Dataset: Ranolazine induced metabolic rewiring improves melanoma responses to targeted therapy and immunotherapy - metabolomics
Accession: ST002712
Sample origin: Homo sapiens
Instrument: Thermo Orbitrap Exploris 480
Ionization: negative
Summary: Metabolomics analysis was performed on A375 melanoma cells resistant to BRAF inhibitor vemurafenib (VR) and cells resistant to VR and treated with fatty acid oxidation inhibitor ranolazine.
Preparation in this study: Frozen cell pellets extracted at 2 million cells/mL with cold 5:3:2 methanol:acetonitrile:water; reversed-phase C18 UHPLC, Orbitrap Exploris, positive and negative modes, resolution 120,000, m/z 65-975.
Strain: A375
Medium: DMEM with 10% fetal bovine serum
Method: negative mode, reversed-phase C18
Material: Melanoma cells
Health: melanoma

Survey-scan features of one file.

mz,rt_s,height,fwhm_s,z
201.150,116,2.0e5,5,-
313.115,116,1.7e5,8,-
295.086,116,1.6e5,9,-
350.126,116,1.6e5,1,-
273.075,116,9.1e4,6,-
325.129,116,7.7e4,5,-
284.103,116,7.5e4,6,-
427.197,116,7.4e4,3,-
100.934,116,5.1e4,2,-
515.250,116,5.1e4,2,-
321.174,117,2.6e5,2,-
317.197,117,2.2e5,2,-
305.033,117,1.6e5,6,-
361.187,117,1.6e5,8,-
479.302,117,1.3e5,2,-
263.129,117,8.5e4,1,-
487.255,117,6.0e4,2,-
143.035,117,5.8e4,2,-
403.197,117,3.5e5,6,1
357.192,117,3.0e5,5,1
208.105,117,1.0e5,8,-
275.169,117,9.8e4,2,-
251.113,117,5.9e4,2,-
420.188,117,5.7e4,1,-
469.283,117,5.1e4,2,-
571.289,117,2.2e5,2,-
555.273,117,2.0e5,1,-
291.200,117,1.8e5,2,-
249.150,117,1.2e5,1,-
418.216,117,6.9e4,4,-
587.307,117,2.0e5,2,-
359.207,117,1.1e5,7,-
496.268,117,7.1e4,2,-
379.156,118,5.7e5,2,-
227.399,118,2.9e5,3,-
323.169,118,2.3e5,2,-
155.002,118,1.5e5,12,-
208.109,118,1.5e5,8,-
396.146,118,1.5e5,2,-
447.144,118,1.1e5,3,-
419.229,118,1.1e5,5,-
369.127,118,1.1e5,1,-
475.255,118,7.8e4,6,-
404.310,118,7.7e4,6,-
77.792,118,7.6e4,1,-
419.247,118,7.6e4,4,-
824.544,118,7.5e4,4,-
273.171,118,6.8e4,5,-
641.370,118,6.7e4,2,-
457.208,118,6.2e4,5,-
284.107,118,5.8e4,5,-
359.171,118,5.9e5,7,1
491.192,118,5.5e5,1,1
253.145,118,4.3e5,1,-
129.092,118,3.7e5,9,-
597.305,118,3.6e5,2,1
477.177,118,2.6e5,1,-
169.087,118,2.1e5,5,-
522.284,118,1.8e5,2,-
459.224,118,1.3e5,7,-
405.213,118,1.1e5,5,-
281.139,118,1.0e5,7,-
295.155,118,6.5e4,3,-
270.208,118,6.4e4,2,-
149.061,118,6.4e4,4,-
346.159,118,6.2e4,2,-
129.019,118,5.8e4,2,-
313.202,118,5.6e4,2,-
138.020,118,2.3e5,4,-
371.171,118,2.2e5,9,-
401.218,118,1.9e5,4,-
385.187,118,1.6e5,7,-
333.192,118,1.4e5,3,-
279.124,118,1.3e5,2,-
159.939,118,1.2e5,6,-
421.263,118,1.2e5,6,-
413.182,118,9.6e4,4,-
386.237,118,9.6e4,1,-
399.166,118,8.5e4,9,-
160.936,118,3.9e5,8,-
287.186,118,1.8e5,4,-
284.268,118,1.7e5,8,-
201.906,118,9.1e4,7,-
459.260,118,8.6e4,4,-
271.155,119,2.1e5,2,-
305.216,119,2.1e5,2,-
540.331,119,1.2e5,2,-
256.192,119,1.2e5,1,-
760.569,119,1.1e5,4,-
447.224,119,1.1e5,4,-
461.159,119,1.1e5,2,-
443.229,119,1.0e5,6,-
389.237,119,9.0e4,7,-
369.192,119,9.0e4,6,-
809.516,119,8.6e4,2,-
183.013,119,8.3e4,3,-
161.936,119,7.2e4,1,-
373.223,119,6.9e4,7,-
393.172,119,6.2e5,3,1
389.182,119,3.5e5,3,1
150.002,119,2.0e5,2,-
410.162,119,1.3e5,2,-
467.232,119,1.0e5,3,-
383.143,119,9.7e4,1,-
475.175,119,9.4e4,1,-
538.352,119,9.3e4,2,-
858.526,119,6.3e4,2,-
783.499,119,5.6e4,2,-
601.324,119,6.0e5,2,1
421.227,119,3.9e5,1,-
299.114,119,3.3e5,3,-
332.174,119,2.0e5,2,2
419.192,119,1.8e5,2,-
337.184,119,1.8e5,2,-
390.295,119,1.3e5,10,-
238.102,119,9.4e4,9,-
161.914,119,8.6e4,2,-
373.242,119,8.4e4,5,-
746.497,119,8.4e4,1,-
297.244,119,7.9e4,3,-
323.150,119,7.9e4,2,-
390.276,119,7.5e4,5,-
287.223,119,5.8e4,2,-
441.253,120,4.4e5,1,-
415.197,120,2.7e5,4,-
323.190,120,2.7e5,1,-
554.346,120,2.2e5,2,-
401.182,120,2.2e5,9,-
433.208,120,2.2e5,2,-
419.135,120,2.1e5,1,-
355.176,120,1.7e5,7,-
357.247,120,1.7e5,5,-
347.208,120,1.4e5,3,-
399.202,120,1.4e5,4,-
375.276,120,1.3e5,11,-
373.129,120,1.1e5,1,-
457.245,120,1.0e5,5,-
404.292,120,1.0e5,4,-
392.310,120,9.9e4,4,-
435.278,120,9.4e4,5,-
736.513,120,8.6e4,4,-
719.534,120,7.3e4,5,-
471.224,120,6.9e4,6,-
173.082,120,6.6e4,2,-
475.218,120,6.4e4,10,-
421.299,120,6.2e4,4,-
419.151,120,4.7e5,4,-
329.197,120,4.3e5,2,-
407.187,120,3.7e5,2,-
177.092,120,3.6e5,1,-
433.151,120,3.5e5,1,-
509.288,120,3.5e5,1,-
519.391,120,2.9e5,3,1
774.528,120,2.8e5,3,-
365.265,120,2.4e5,5,-
759.566,120,2.3e5,4,-
418.326,120,2.2e5,6,-
377.290,120,1.9e5,4,-
329.288,120,1.6e5,4,-
473.239,120,1.2e5,5,-
345.192,120,1.2e5,6,-
655.385,120,1.1e5,4,-
759.501,120,9.6e4,2,-
734.553,120,9.5e4,5,-
343.231,120,8.8e4,3,-
487.255,120,8.7e4,1,-
436.283,120,8.6e4,1,-
412.172,120,8.4e4,1,-
445.353,120,8.3e4,3,-
352.207,120,3.5e5,4,-
255.160,120,2.1e5,2,-
341.174,120,1.9e5,4,-
482.756,120,1.9e5,2,-
306.196,120,1.7e5,3,-
782.496,120,1.1e5,4,-
820.514,120,6.2e4,1,-
215.165,120,6.2e5,2,-
375.257,120,1.5e5,4,-
388.253,121,6.9e5,2,-
533.407,121,2.6e5,3,-
100.786,121,6.7e5,2,-
557.276,121,6.2e5,1,-
104.288,121,6.0e5,2,-
367.216,121,5.9e5,1,-
299.186,121,5.6e5,2,-
104.540,121,5.1e5,1,-
128.010,121,4.9e5,2,-
740.524,121,4.7e5,2,-
418.135,121,4.7e5,2,-
954.980,121,4.6e5,2,2
705.295,121,3.4e5,2,-
173.046,121,3.2e5,2,-
788.522,121,2.8e5,2,-
143.071,121,2.7e5,3,-
114.934,121,6.4e5,3,-
747.518,121,6.2e5,2,-
641.406,121,5.4e5,2,-
277.145,121,5.1e5,1,-
534.409,121,4.6e5,2,-
775.909,121,4.2e5,2,-
